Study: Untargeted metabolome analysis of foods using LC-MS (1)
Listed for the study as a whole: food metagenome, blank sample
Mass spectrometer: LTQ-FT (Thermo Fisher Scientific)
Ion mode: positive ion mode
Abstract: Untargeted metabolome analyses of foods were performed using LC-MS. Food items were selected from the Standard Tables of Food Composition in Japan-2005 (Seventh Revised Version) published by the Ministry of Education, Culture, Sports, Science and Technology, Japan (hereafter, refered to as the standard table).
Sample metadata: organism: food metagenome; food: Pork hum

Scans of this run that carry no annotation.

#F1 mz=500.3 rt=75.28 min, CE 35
strong (>30%): 482.3
medium (5-30%): 285.3 359.3 439.3
weak (<5%): 227.5 248.7

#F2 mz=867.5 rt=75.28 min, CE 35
strong (>30%): 271.1 747.4 748.6 834.5 843.1 850.0
medium (5-30%): 575.6 684.5 707.4 731.4 809.8 831.3
weak (<5%): 708.8

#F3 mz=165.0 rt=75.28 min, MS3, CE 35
strong (>30%): 147.0
medium (5-30%): 128.9 146.4
weak (<5%): 87.0 99.0

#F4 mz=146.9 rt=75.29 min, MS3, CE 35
strong (>30%): 68.9 129.0
medium (5-30%): 99.0 110.8

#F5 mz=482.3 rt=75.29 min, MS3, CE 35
strong (>30%): 267.4 285.2 439.2
medium (5-30%): 147.1 185.2 201.0 203.3 213.6 239.1 243.2 304.2 359.2 373.5 397.5 477.2
weak (<5%): 170.9 257.2 343.0

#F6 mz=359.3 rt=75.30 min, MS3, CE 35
strong (>30%): 185.2 217.4 267.4
medium (5-30%): 113.7 115.1 118.9 123.5 130.9 140.9 145.1 169.1 173.3 175.1 187.3 189.2 199.1 201.1 209.2

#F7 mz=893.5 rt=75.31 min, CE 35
strong (>30%): 381.7 741.8

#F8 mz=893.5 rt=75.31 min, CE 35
strong (>30%): 683.6 772.5

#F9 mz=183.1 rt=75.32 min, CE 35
strong (>30%): 146.9 165.0
medium (5-30%): 128.9

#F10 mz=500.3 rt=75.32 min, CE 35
strong (>30%): 359.2 482.3
medium (5-30%): 285.3
weak (<5%): 267.2 439.3 457.4

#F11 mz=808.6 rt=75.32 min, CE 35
strong (>30%): 650.5 651.5 690.5 772.6 773.6 790.5 791.6
medium (5-30%): 691.5
weak (<5%): 599.5 655.0 693.3 754.7 755.6

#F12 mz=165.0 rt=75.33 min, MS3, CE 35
strong (>30%): 146.8
medium (5-30%): 128.9
weak (<5%): 98.9

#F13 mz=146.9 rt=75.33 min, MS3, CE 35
strong (>30%): 68.9
medium (5-30%): 128.9

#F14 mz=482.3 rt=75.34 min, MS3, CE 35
strong (>30%): 267.2 285.3 328.4 439.2
medium (5-30%): 143.2 154.9 159.1 173.1 177.2 201.0 203.0 219.2 229.0 239.5 257.3 341.4 345.1 439.8

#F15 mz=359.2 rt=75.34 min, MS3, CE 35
strong (>30%): 128.1 129.1 134.2 147.1 149.0 159.0 169.2 201.3 207.2 225.1 267.2
medium (5-30%): 131.0 171.2 185.1 197.2 221.2 263.4 285.6

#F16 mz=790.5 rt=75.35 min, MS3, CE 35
strong (>30%): 658.3 772.3
medium (5-30%): 495.5 690.6

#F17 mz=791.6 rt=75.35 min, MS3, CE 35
strong (>30%): 773.5
medium (5-30%): 433.4 538.7 650.7 772.4
weak (<5%): 376.7 399.9 754.4 755.4

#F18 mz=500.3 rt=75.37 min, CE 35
strong (>30%): 359.3 482.2
medium (5-30%): 285.3
weak (<5%): 267.3 439.3

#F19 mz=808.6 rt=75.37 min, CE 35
strong (>30%): 650.4 690.5 772.6 790.5
medium (5-30%): 754.4
weak (<5%): 733.5

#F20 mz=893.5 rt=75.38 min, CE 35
strong (>30%): 798.0 815.8
medium (5-30%): 749.4

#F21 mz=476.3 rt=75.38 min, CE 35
strong (>30%): 335.4 458.2
medium (5-30%): 415.3

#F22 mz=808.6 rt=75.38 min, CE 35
strong (>30%): 650.5 690.5 691.5 772.7 790.4 791.5
medium (5-30%): 651.4 754.7 755.7 772.0 773.6
weak (<5%): 516.3 594.0

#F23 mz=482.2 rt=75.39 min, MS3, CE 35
strong (>30%): 267.3 285.3 439.3
medium (5-30%): 199.3 201.1 211.1 216.9 239.2 264.3 284.6 328.2 341.4 464.2
weak (<5%): 157.0 168.9 185.0 203.2 320.2

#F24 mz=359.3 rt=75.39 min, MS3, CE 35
strong (>30%): 131.0 135.0 171.2 173.1 197.1 199.0 267.2
medium (5-30%): 102.9 119.0 133.3 175.2 185.2 201.3 213.2 227.3 285.2 299.4 341.3

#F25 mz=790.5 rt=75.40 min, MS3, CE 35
strong (>30%): 772.7
medium (5-30%): 277.2 650.4 784.1
weak (<5%): 712.8 754.5

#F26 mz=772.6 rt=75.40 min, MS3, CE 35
strong (>30%): 260.8 478.3
medium (5-30%): 200.5 754.6

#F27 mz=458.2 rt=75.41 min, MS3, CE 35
strong (>30%): 261.3 415.3
medium (5-30%): 162.9 187.1 243.3
weak (<5%): 173.1 287.5 291.3 304.4 335.5 348.1 441.7

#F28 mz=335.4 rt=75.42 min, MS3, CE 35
strong (>30%): 102.6 111.2 119.1 133.0 148.9 173.2 187.2 189.4 193.2 215.3 243.2 261.3 317.4
medium (5-30%): 161.1 218.7 239.5 241.4 271.4

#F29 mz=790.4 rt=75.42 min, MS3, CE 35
strong (>30%): 772.6
medium (5-30%): 443.7 519.7

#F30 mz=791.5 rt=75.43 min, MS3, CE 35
strong (>30%): 300.3 772.4 773.4
